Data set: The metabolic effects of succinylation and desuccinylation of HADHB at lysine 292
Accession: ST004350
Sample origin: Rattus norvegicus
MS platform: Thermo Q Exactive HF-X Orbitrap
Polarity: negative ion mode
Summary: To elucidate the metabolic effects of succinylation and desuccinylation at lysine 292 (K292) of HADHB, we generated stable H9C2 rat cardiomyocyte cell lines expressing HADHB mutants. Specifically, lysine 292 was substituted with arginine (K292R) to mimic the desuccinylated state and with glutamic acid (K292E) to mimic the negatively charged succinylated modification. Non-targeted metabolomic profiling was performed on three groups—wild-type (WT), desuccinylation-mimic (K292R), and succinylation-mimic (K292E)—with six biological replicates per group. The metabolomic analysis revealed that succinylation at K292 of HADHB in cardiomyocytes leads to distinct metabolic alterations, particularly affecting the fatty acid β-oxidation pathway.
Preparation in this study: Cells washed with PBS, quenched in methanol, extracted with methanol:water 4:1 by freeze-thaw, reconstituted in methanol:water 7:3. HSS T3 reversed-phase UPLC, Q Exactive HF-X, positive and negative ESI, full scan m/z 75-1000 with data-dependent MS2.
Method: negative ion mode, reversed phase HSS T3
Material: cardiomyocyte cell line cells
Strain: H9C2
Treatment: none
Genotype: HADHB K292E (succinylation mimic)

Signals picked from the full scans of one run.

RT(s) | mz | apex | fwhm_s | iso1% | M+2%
182 | 417.213 | 1.0e6 | 12 | - | -
182 | 708.360 | 8.9e5 | 5 | - | -
182 | 152.001 | 6.5e5 | 41 | - | -
182 | 314.979 | 4.9e5 | 38 | - | -
183 | 83.024 | 5.1e6 | 3 | - | -
183 | 109.040 | 1.6e6 | 7 | - | -
183 | 96.976 | 9.4e5 | 13 | - | -
183 | 984.386 | 8.7e5 | 5 | 66 | -
183 | 177.040 | 5.6e5 | 40 | - | -
183 | 570.277 | 5.5e5 | 5 | - | -
183 | 110.035 | 5.2e5 | 32 | - | -
183 | 91.029 | 5.0e5 | 4 | - | -
183 | 509.673 | 4.8e5 | 4 | - | -
183 | 92.024 | 4.8e5 | 6 | - | -
183 | 141.029 | 4.7e5 | 15 | - | -
183 | 186.113 | 4.3e5 | 10 | - | -
184 | 491.686 | 1.9e6 | 5 | 55 | -
184 | 163.039 | 8.3e5 | 16 | - | -
184 | 108.044 | 6.5e5 | 12 | - | -
184 | 143.990 | 4.2e5 | 33 | - | -
184 | 225.007 | 2.2e6 | 8 | - | -
184 | 278.994 | 8.4e5 | 8 | - | -
184 | 131.016 | 5.4e5 | 7 | - | -
184 | 413.238 | 5.0e5 | 7 | - | -
184 | 127.000 | 5.0e5 | 28 | - | -
185 | 618.807 | 7.7e5 | 7 | - | -
185 | 475.204 | 4.6e5 | 3 | - | -
186 | 612.274 | 2.6e6 | 8 | 63 | -
186 | 79.956 | 4.5e5 | 12 | - | -
187 | 611.835 | 1.9e6 | 6 | 72 | -
188 | 652.441 | 6.3e5 | 4 | - | -
188 | 158.081 | 1.9e6 | 17 | - | -
188 | 99.044 | 1.7e6 | 9 | - | -
188 | 473.258 | 1.7e6 | 6 | 39 | -
188 | 688.420 | 1.3e6 | 5 | 46 | 48
188 | 874.410 | 9.6e5 | 5 | - | -
188 | 408.176 | 8.0e5 | 5 | - | -
188 | 236.095 | 5.5e5 | 5 | - | -
188 | 712.455 | 4.8e5 | 5 | - | -
189 | 688.411 | 1.3e6 | 5 | - | -
189 | 449.215 | 1.1e6 | 6 | - | -
189 | 289.027 | 6.2e5 | 9 | - | -
189 | 351.027 | 5.5e5 | 8 | - | -
189 | 840.916 | 4.3e5 | 3 | - | -
190 | 387.223 | 9.6e5 | 7 | - | -
190 | 313.073 | 6.9e5 | 8 | - | -
190 | 687.345 | 6.1e5 | 6 | - | -
190 | 555.315 | 5.7e5 | 7 | - | -
190 | 282.251 | 5.1e5 | 42 | - | -
191 | 566.264 | 4.5e5 | 6 | - | -
191 | 600.816 | 6.6e5 | 5 | - | -
191 | 817.904 | 5.8e5 | 4 | - | -
192 | 277.155 | 1.8e6 | 6 | - | -
192 | 423.171 | 7.7e5 | 5 | - | -
193 | 410.564 | 1.7e6 | 16 | - | -
194 | 673.371 | 1.4e6 | 5 | 78 | -
194 | 711.364 | 5.9e5 | 6 | - | -
194 | 865.391 | 5.6e5 | 4 | - | -
194 | 401.241 | 5.3e5 | 8 | - | -
194 | 369.088 | 5.1e5 | 8 | - | -
194 | 333.111 | 5.2e6 | 6 | 13 | -
194 | 479.194 | 3.0e6 | 6 | 27 | -
194 | 577.292 | 1.6e6 | 5 | 59 | -
194 | 149.024 | 9.0e5 | 14 | - | -
194 | 125.060 | 5.1e5 | 38 | - | -
194 | 490.185 | 4.3e5 | 17 | - | -
194 | 565.043 | 4.3e5 | 11 | - | -
195 | 534.211 | 6.4e5 | 8 | - | -
196 | 118.040 | 2.1e6 | 5 | - | -
196 | 878.338 | 2.0e6 | 7 | 45 | 22
196 | 165.055 | 4.8e5 | 16 | - | -
196 | 189.029 | 4.3e5 | 9 | - | -
197 | 517.287 | 1.8e6 | 6 | - | -
197 | 593.275 | 1.7e6 | 8 | 44 | -
197 | 241.216 | 1.6e6 | 164 | 20 | -
197 | 192.066 | 1.5e6 | 14 | - | -
197 | 493.240 | 8.7e5 | 5 | - | -
197 | 231.081 | 5.1e6 | 7 | 9 | -
197 | 125.023 | 2.0e6 | 15 | - | -
197 | 197.092 | 1.1e6 | 7 | - | -
197 | 213.074 | 9.9e5 | 13 | - | -
197 | 705.373 | 9.9e5 | 5 | 48 | -
197 | 237.079 | 6.8e5 | 19 | - | -
197 | 712.384 | 5.9e5 | 5 | 58 | -
197 | 449.655 | 5.4e5 | 5 | - | -
197 | 218.103 | 4.3e5 | 16 | - | -
198 | 185.081 | 2.4e6 | 30 | - | -
198 | 740.892 | 1.9e6 | 5 | 82 | -
198 | 784.146 | 1.2e6 | 15 | 40 | -
198 | 96.975 | 8.8e5 | 6 | - | -
198 | 526.787 | 7.8e5 | 5 | - | -
198 | 380.159 | 5.8e5 | 4 | - | -
198 | 953.880 | 5.5e5 | 5 | - | -
198 | 421.220 | 4.9e5 | 4 | - | -
198 | 243.032 | 4.5e5 | 7 | - | -
199 | 83.024 | 2.2e6 | 8 | - | -
199 | 411.064 | 5.9e5 | 20 | - | -
199 | 85.065 | 5.2e5 | 8 | - | -
199 | 789.880 | 4.5e5 | 3 | - | -
199 | 704.339 | 4.5e5 | 5 | - | -
